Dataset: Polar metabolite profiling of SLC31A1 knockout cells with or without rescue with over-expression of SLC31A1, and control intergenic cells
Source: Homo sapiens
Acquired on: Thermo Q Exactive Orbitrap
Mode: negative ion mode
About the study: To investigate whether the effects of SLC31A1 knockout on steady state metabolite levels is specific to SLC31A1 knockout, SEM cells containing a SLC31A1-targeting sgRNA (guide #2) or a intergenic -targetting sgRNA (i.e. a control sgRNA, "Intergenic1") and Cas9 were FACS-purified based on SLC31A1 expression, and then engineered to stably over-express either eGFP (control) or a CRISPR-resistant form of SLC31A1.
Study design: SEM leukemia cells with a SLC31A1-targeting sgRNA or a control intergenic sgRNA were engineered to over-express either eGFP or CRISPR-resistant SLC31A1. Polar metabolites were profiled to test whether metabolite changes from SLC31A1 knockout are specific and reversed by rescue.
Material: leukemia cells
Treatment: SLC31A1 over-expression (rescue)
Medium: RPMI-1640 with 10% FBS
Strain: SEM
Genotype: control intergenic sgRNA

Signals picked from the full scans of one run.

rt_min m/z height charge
3.36 399.052 1.3e6 -
3.36 179.001 1.0e6 -
3.36 311.169 8.6e5 -
3.36 149.000 6.7e5 -
3.36 325.184 5.4e5 -
3.36 421.976 3.9e5 -
3.36 522.854 3.3e5 -
3.36 139.015 2.7e5 -
3.36 415.181 2.6e5 -
3.38 414.920 1.3e6 -
3.38 166.999 9.7e5 -
3.38 118.030 7.4e5 -
3.38 154.014 6.8e5 -
3.38 106.996 5.8e5 -
3.38 105.022 5.0e5 -
3.38 194.006 4.1e5 -
3.38 257.030 3.0e5 -
3.41 886.853 6.1e5 -
3.41 141.955 5.9e5 -
3.41 89.025 5.6e5 -
3.41 97.983 3.2e5 -
3.41 177.997 3.1e5 -
3.41 426.890 3.0e5 -
3.43 381.970 3.6e5 -
3.44 135.030 3.4e6 -
3.44 169.008 6.3e5 -
3.44 165.992 4.3e5 -
3.44 228.012 3.4e5 -
3.46 461.908 2.6e6 -
3.46 168.999 2.4e6 -
3.46 99.009 1.2e6 -
3.46 204.981 1.2e6 -
3.46 178.984 1.1e6 -
3.46 168.966 1.0e6 -
3.46 299.122 3.7e5 -
3.46 161.009 3.7e5 -
3.46 393.989 3.5e5 -
3.46 449.922 3.4e5 -
3.46 488.912 2.9e5 -
3.49 462.900 9.7e5 -
3.49 117.019 8.3e5 -
3.49 153.988 5.9e5 -
3.49 526.862 4.5e5 -
3.49 367.971 3.8e5 -
3.49 187.964 3.7e5 -
3.49 426.696 3.6e5 -
3.49 269.039 2.9e5 -
3.49 227.202 2.8e5 -
3.51 584.908 5.1e5 -
3.51 554.932 3.4e5 -
3.52 152.971 3.4e6 -
3.52 260.923 1.6e6 -
3.52 392.986 1.3e6 -
3.52 105.022 6.3e5 -
3.52 213.981 5.6e5 -
3.52 426.993 4.1e5 -
3.52 83.991 3.2e5 -
3.52 288.016 3.0e5 -
3.54 365.975 3.5e6 -
3.54 319.969 1.9e6 1
3.54 448.919 1.7e6 -
3.54 183.066 1.5e6 -
3.54 876.862 1.1e6 -
3.54 120.009 1.0e6 -
3.54 341.957 5.8e5 -
3.54 194.007 5.8e5 -
3.54 173.018 5.8e5 -
3.54 366.989 5.2e5 -
3.54 322.980 4.3e5 -
3.54 464.892 3.6e5 -
3.54 400.949 3.5e5 -
3.56 552.937 1.7e6 1
3.57 96.977 7.0e5 -
3.57 426.704 6.2e5 3
3.57 426.873 3.7e5 -
3.57 413.959 3.0e5 -
3.59 426.961 2.8e6 1
3.59 366.979 4.8e5 -
3.60 430.940 1.5e6 -
3.60 95.980 1.4e6 -
3.60 170.009 8.3e5 -
3.60 149.994 7.1e5 -
3.60 426.984 6.6e5 -
3.60 174.997 5.9e5 -
3.60 98.991 5.0e5 -
3.60 258.977 4.7e5 -
3.62 854.882 3.5e6 1
3.62 430.927 3.3e6 -
3.62 411.964 2.2e6 -
3.62 426.899 1.4e6 -
3.62 122.995 1.3e6 -
3.62 125.036 1.2e6 -
3.62 109.983 6.5e5 -
3.62 427.179 5.6e5 -
3.62 274.984 5.5e5 -
3.62 398.978 3.4e5 -
3.64 412.956 1.4e6 -
3.65 136.994 1.8e6 -
3.65 106.736 1.0e6 -
3.65 366.970 1.0e6 -
3.65 184.970 1.0e6 -
3.65 375.939 4.1e5 -
3.68 87.045 1.5e6 -
3.68 134.007 1.0e6 -
3.68 427.171 9.5e5 -
3.68 139.023 8.6e5 -
3.68 825.909 7.3e5 -
3.70 494.891 3.7e5 -
3.70 150.990 3.3e6 -
3.70 383.951 2.4e6 -
3.70 261.959 2.1e6 -
3.70 155.962 1.6e6 -
3.70 127.976 1.6e6 -
3.70 426.698 7.8e5 -
3.70 394.756 6.9e5 -
3.70 395.171 6.7e5 -
3.70 385.947 4.2e5 -
3.73 123.009 3.2e6 -
3.73 138.968 2.8e6 -
3.73 156.966 2.6e6 -
3.73 170.958 2.2e6 -
3.73 293.953 1.0e6 -
3.76 138.002 1.7e6 -
3.76 129.019 1.5e6 -
3.76 395.178 1.1e6 -
3.76 83.991 1.1e6 -
3.76 187.964 7.6e5 -
3.76 335.947 6.8e5 -
3.78 185.960 2.9e6 -
3.78 384.943 2.5e6 -
3.78 212.965 1.9e6 -
3.78 105.022 1.5e6 -
3.78 343.967 1.5e6 -
3.78 290.957 1.2e6 -
3.78 231.954 1.1e6 -
3.78 294.968 9.4e5 -
3.80 417.951 4.6e5 -
3.81 306.971 1.8e6 -
3.83 128.964 3.3e6 -
3.83 824.908 2.9e6 -
3.83 618.954 1.3e6 -
3.83 257.935 1.2e6 -
3.83 275.014 1.2e6 -
3.83 258.028 1.2e6 -
3.83 302.966 1.1e6 -
3.83 395.053 9.7e5 -
3.86 152.983 2.0e6 -
3.86 139.963 1.5e6 -
3.86 230.962 1.4e6 -
3.86 109.987 1.2e6 -
3.86 261.989 1.1e6 -
3.89 187.960 2.0e6 -
3.89 92.014 1.6e6 -
3.89 228.008 1.2e6 -
3.89 233.976 1.1e6 -
3.91 82.996 3.4e6 -
3.91 823.913 3.3e6 -
3.91 257.959 3.3e6 -
3.91 114.968 1.9e6 -
3.91 155.988 1.7e6 -
3.91 394.916 1.7e6 -
3.91 177.979 1.7e6 -
3.91 394.901 1.4e6 -
3.91 308.960 1.1e6 -
3.94 138.002 2.3e6 -
3.94 212.984 1.9e6 -
3.94 259.963 1.6e6 -
3.96 396.934 7.4e5 -
3.97 153.988 2.9e6 -
3.97 155.963 2.2e6 -
3.97 87.996 1.9e6 -
3.97 395.022 1.7e6 -
3.97 395.037 1.5e6 -
3.97 91.740 1.3e6 -
3.97 259.998 1.3e6 -
3.97 394.878 1.1e6 -
3.99 168.984 3.2e6 -
3.99 257.955 2.3e6 -
3.99 229.016 2.2e6 -
3.99 156.996 2.0e6 -
3.99 261.989 1.7e6 -
3.99 234.969 1.6e6 -
3.99 372.957 1.5e6 -
3.99 241.974 1.5e6 -
3.99 290.957 1.2e6 -
4.02 197.977 2.7e6 -
4.02 174.002 2.4e6 -
4.02 127.971 2.3e6 -
4.02 202.987 1.8e6 -
4.04 307.000 1.8e6 -
4.05 306.971 3.1e6 -
4.05 257.869 3.1e6 -
4.05 348.012 1.6e6 -
4.07 214.995 1.9e6 -
4.07 305.978 1.8e6 -
4.07 243.985 1.7e6 -
4.10 111.994 3.0e6 -
4.10 112.987 3.0e6 -
4.10 257.955 2.3e6 -
4.10 212.017 2.1e6 -
4.13 201.021 3.3e6 -
4.13 138.991 3.0e6 -
4.13 185.960 2.8e6 -
4.13 257.933 1.3e6 -
4.17 309.993 1.6e6 -
4.18 202.987 3.1e6 -
4.18 258.012 2.0e6 -
4.18 345.002 1.2e6 -
4.21 87.996 3.4e6 -
4.21 394.916 2.3e6 -
4.21 394.751 2.1e6 -
4.21 88.106 2.0e6 -
4.21 243.990 1.5e6 -
4.23 229.980 2.5e6 -
4.23 226.009 2.4e6 -
4.23 261.989 2.3e6 -
4.23 200.013 2.2e6 -
4.23 78.906 1.8e6 -
4.28 261.628 1.3e6 -
4.28 156.996 3.2e6 -
4.28 184.022 3.0e6 -
4.28 310.977 2.3e6 -
4.28 340.954 1.5e6 -
4.31 139.985 3.6e6 -
4.31 205.974 2.6e6 -
4.31 259.963 2.5e6 -
4.31 395.015 2.3e6 -
4.31 307.009 1.7e6 -
4.34 258.028 2.4e6 -
4.34 257.938 2.3e6 -
4.34 395.023 2.1e6 -
4.34 395.053 2.0e6 -
4.36 258.999 8.0e5 -
4.36 94.996 3.4e6 -
4.36 167.005 3.2e6 -
4.36 112.987 3.2e6 -
4.36 122.007 2.6e6 -
4.36 275.013 1.4e6 -
4.39 394.752 3.5e6 -
4.39 230.995 2.9e6 -
4.39 234.970 2.3e6 -
4.42 395.038 1.9e6 -
4.44 256.974 3.6e6 -
4.44 177.979 3.5e6 -
4.44 395.007 3.4e6 -
4.44 174.002 3.0e6 -
4.44 226.009 1.9e6 -
4.44 302.014 1.3e6 -
4.47 214.995 3.0e6 -
4.47 243.990 1.8e6 -
4.50 212.984 3.2e6 -
4.50 202.987 2.7e6 -
4.50 348.012 2.3e6 -
4.50 258.028 2.2e6 -
4.50 91.740 2.1e6 -
4.52 82.996 3.2e6 -
4.52 233.976 2.3e6 -
4.54 396.934 1.3e6 -
4.55 138.991 3.0e6 -
4.55 88.107 2.7e6 -
4.55 194.011 2.6e6 -
4.55 234.969 2.3e6 -
4.55 257.955 2.3e6 -
4.55 395.030 2.2e6 -
4.55 345.001 1.8e6 -
4.58 229.016 2.9e6 -
4.58 184.022 2.7e6 -
4.60 335.016 1.9e6 -
4.60 275.013 1.9e6 -
4.62 261.636 1.7e6 -
4.63 243.985 2.3e6 -
4.63 233.986 2.1e6 -
4.65 307.002 3.2e6 -
4.66 168.984 3.4e6 -
4.66 259.970 3.4e6 -
4.66 177.979 3.2e6 -
4.66 395.941 3.1e6 -
4.67 258.999 9.3e5 -
4.68 226.009 2.8e6 -
4.68 394.915 2.7e6 -
4.68 259.963 2.5e6 -
4.70 395.169 2.6e6 -
4.71 306.962 2.2e6 -
4.74 150.002 1.8e6 -
4.76 123.986 3.4e6 -
4.76 258.095 2.7e6 -
4.76 262.977 1.7e6 -
4.81 201.021 3.0e6 -
4.81 257.955 2.2e6 -
4.81 307.009 1.8e6 -
4.83 307.003 3.1e6 -
4.84 394.875 3.2e6 -
4.84 230.995 2.8e6 -
4.84 257.934 2.2e6 -
4.86 416.947 2.5e6 -
4.87 243.990 1.6e6 -
4.89 134.007 2.6e6 -
4.89 305.978 2.6e6 -
4.89 258.016 2.3e6 -
4.89 258.028 2.3e6 -
4.92 395.015 3.6e6 -
4.92 175.010 3.4e6 -
4.92 257.869 3.2e6 -
4.92 258.008 3.1e6 -
4.92 200.013 2.4e6 -
4.92 228.008 2.2e6 -
4.95 156.001 3.6e6 -
4.95 88.107 3.1e6 -
4.95 226.009 1.7e6 -
4.97 181.992 2.8e6 -
4.97 256.974 2.7e6 -
5.00 212.984 2.7e6 -
5.00 275.012 1.6e6 -
5.02 395.029 2.2e6 -
5.03 394.915 3.1e6 -
5.03 306.962 2.8e6 -
5.03 258.999 1.7e6 -
5.03 226.008 1.6e6 -
5.05 198.002 3.0e6 -
5.08 241.974 2.0e6 -
5.12 307.009 1.5e6 -
5.13 277.989 3.6e6 -
5.13 278.983 3.5e6 -
5.13 139.985 3.1e6 -
5.13 395.023 2.5e6 -
5.13 310.977 2.2e6 -
5.13 257.955 2.2e6 -
5.13 243.985 2.2e6 -
5.13 259.963 1.9e6 -
5.18 168.984 3.2e6 -
5.18 258.004 2.9e6 -
5.18 174.002 2.8e6 -
5.20 395.038 2.2e6 -
5.21 394.878 3.0e6 -
5.21 348.012 2.7e6 -
5.21 395.157 2.0e6 -
5.21 305.978 1.9e6 -
5.21 345.002 1.5e6 -
5.24 156.001 2.9e6 -
5.24 229.016 2.4e6 -
5.24 399.960 1.4e6 -
5.26 225.997 3.6e6 -
5.26 263.991 1.3e6 -
5.29 154.993 3.4e6 -
5.29 261.989 2.7e6 -
5.32 120.999 2.6e6 -
5.32 395.015 2.6e6 -
5.32 243.990 2.1e6 -
5.32 123.986 1.9e6 -
5.34 395.989 2.3e6 -
5.34 396.934 1.7e6 -
5.34 226.009 2.8e6 -
5.34 164.989 2.6e6 -
5.34 395.038 2.3e6 -
5.37 257.871 3.2e6 -
5.37 91.741 2.2e6 -
5.40 88.107 3.4e6 -
5.40 201.021 3.1e6 -
5.40 88.108 2.2e6 -
5.42 229.016 2.6e6 -
5.42 306.962 2.0e6 -
5.42 394.776 1.8e6 -
5.45 177.979 3.4e6 -
5.45 395.940 3.3e6 -
5.45 348.012 2.8e6 -
5.45 230.995 2.7e6 -
5.45 88.217 1.7e6 -
5.47 345.002 6.9e5 -
5.48 168.984 2.4e6 -
5.48 197.982 2.4e6 -
5.50 229.980 3.2e6 -
5.50 394.916 2.9e6 -
5.50 258.004 2.9e6 -
5.50 258.093 2.6e6 -
5.50 395.030 1.8e6 -
5.52 394.908 1.8e6 -
5.52 307.009 1.2e6 -
5.52 395.152 9.5e5 -
5.53 257.873 3.5e6 -
5.53 156.001 3.2e6 -
5.56 164.018 3.6e6 -
5.56 813.922 3.4e6 -
5.56 258.089 3.3e6 -
5.56 201.021 2.6e6 -
5.56 258.027 2.1e6 -
5.56 394.885 2.0e6 -
5.56 258.007 1.8e6 -
5.58 245.981 3.6e6 -
5.58 257.959 3.1e6 -
5.58 226.009 1.4e6 -
5.58 273.986 1.1e6 -
5.61 395.995 3.0e6 -
5.61 345.001 2.0e6 -
5.64 138.002 1.7e6 -
5.64 255.233 1.5e6 -
5.64 343.967 1.3e6 -
5.64 84.331 1.1e6 -
5.64 270.036 9.3e5 -
5.64 472.943 6.9e5 -
5.66 273.999 1.7e6 -
